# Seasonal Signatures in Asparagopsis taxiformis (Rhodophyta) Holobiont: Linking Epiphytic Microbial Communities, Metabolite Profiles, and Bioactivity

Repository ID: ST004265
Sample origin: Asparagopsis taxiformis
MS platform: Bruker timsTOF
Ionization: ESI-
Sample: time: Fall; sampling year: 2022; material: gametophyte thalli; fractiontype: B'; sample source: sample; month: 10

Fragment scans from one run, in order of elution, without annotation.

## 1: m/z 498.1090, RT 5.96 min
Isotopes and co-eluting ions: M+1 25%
126.9048:46%;190.0976:100%;286.7419:28%;498.1102:26%

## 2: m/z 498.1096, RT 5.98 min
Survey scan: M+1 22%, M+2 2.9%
126.9057:45%;187.9653:28%;190.0982:100%;203.0872:27%;400.8523:27%;498.1119:51%

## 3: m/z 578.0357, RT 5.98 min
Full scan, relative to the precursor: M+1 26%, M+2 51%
182.8257:59%;518.0861:100%

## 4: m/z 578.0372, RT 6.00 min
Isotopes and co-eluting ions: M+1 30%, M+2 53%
518.0932:100%;519.0873:34%

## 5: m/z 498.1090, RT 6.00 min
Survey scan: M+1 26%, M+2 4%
126.9036:44%;163.0864:35%;184.8210:23%;190.0998:100%;278.0168:43%;283.1256:25%;320.1140:30%;416.1902:24%;498.1024:38%

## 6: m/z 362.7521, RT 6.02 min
202.9473:100%

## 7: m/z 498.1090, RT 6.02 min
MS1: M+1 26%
126.9055:61%;180.8268:48%;190.0974:100%;320.1159:53%;498.1073:43%

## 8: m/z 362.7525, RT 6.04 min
202.9182:100%

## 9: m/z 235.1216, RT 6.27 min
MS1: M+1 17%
131.9674:67%;177.0896:78%;218.0934:75%;235.1219:100%

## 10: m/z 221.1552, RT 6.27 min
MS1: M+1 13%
221.1549:100%

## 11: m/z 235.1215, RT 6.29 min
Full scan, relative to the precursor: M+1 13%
177.0929:100%

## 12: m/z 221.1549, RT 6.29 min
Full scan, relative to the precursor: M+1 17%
221.1577:100%

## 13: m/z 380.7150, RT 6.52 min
126.9052:100%

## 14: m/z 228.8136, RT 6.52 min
100.9286:55%;126.9038:73%;166.9963:35%;188.9382:100%

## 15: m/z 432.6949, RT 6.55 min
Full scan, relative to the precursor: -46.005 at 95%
184.8234:100%

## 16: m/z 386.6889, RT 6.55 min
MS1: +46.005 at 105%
182.8279:100%

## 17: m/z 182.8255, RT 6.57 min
182.8255:100%

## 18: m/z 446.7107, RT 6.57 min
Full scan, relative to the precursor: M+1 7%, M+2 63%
158.8471:100%

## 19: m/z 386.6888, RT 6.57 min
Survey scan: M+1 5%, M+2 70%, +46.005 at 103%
182.8288:98%;184.8261:100%

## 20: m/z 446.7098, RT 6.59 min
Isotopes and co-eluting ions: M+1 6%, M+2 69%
138.9410:84%;140.9374:100%

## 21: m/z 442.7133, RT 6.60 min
126.9051:100%;334.8952:83%

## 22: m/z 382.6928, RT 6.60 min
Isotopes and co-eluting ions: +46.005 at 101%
126.9062:100%

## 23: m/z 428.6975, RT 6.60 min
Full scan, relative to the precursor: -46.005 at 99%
124.9254:100%

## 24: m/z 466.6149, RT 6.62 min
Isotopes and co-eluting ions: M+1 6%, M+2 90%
126.9046:100%

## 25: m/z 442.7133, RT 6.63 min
126.9067:100%

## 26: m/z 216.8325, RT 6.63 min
172.8436:100%

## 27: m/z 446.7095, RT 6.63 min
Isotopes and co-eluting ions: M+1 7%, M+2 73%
138.9411:35%;140.9395:100%

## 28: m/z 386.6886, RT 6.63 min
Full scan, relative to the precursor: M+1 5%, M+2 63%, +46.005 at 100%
101.0227:87%;119.0518:100%

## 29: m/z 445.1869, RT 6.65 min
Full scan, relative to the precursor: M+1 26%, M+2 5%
138.9404:100%;427.1192:100%

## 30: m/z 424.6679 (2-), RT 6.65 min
126.9039:100%;162.8357:38%;167.0205:23%;288.7396:26%

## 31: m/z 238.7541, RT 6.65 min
238.7532:100%

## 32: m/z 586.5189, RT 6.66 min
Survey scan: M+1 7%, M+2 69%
118.9126:32%;126.9051:100%;162.9196:32%

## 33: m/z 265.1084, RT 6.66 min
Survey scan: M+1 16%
265.1463:100%

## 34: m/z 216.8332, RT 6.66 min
172.8451:100%

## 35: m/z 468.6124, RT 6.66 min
107.0119:28%;119.0507:100%;167.0314:51%;270.1111:29%;287.0915:45%

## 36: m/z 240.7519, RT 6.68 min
240.7527:100%

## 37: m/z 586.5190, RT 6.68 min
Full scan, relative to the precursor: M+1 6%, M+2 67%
126.9052:100%

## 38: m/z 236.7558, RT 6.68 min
236.7581:100%

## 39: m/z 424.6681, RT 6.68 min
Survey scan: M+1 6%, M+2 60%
287.0739:100%

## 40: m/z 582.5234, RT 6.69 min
126.9051:100%

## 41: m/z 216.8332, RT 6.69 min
172.8444:100%

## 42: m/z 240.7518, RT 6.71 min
240.7538:100%

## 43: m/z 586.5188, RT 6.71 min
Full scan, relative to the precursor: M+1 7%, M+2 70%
126.9069:100%

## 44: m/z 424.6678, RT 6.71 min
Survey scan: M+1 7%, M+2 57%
126.9060:100%

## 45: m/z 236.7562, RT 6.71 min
236.7560:100%

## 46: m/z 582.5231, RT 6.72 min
126.9056:100%

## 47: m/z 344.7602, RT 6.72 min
240.5509:100%

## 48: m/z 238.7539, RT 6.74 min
222.0665:68%;238.7549:100%

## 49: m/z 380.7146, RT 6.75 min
126.9049:100%;380.7162:11%

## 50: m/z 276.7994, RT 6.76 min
126.9049:100%;276.7995:49%

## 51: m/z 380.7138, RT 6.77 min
126.9056:100%;380.7138:12%

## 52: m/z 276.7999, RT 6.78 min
126.9041:100%

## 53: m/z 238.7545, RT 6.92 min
238.7548:100%

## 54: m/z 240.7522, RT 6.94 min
240.7524:100%

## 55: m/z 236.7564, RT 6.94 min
236.7593:100%

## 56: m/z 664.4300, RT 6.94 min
126.9058:100%;236.7518:31%

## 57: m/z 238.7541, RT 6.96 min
221.0653:31%;238.7535:100%

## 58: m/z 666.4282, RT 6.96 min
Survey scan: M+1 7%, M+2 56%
126.9054:100%;242.7502:9%;276.7982:9%

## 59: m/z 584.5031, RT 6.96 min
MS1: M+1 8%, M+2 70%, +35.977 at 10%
126.9070:100%

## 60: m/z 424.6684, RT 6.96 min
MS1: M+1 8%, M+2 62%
126.9057:79%;343.7524:100%
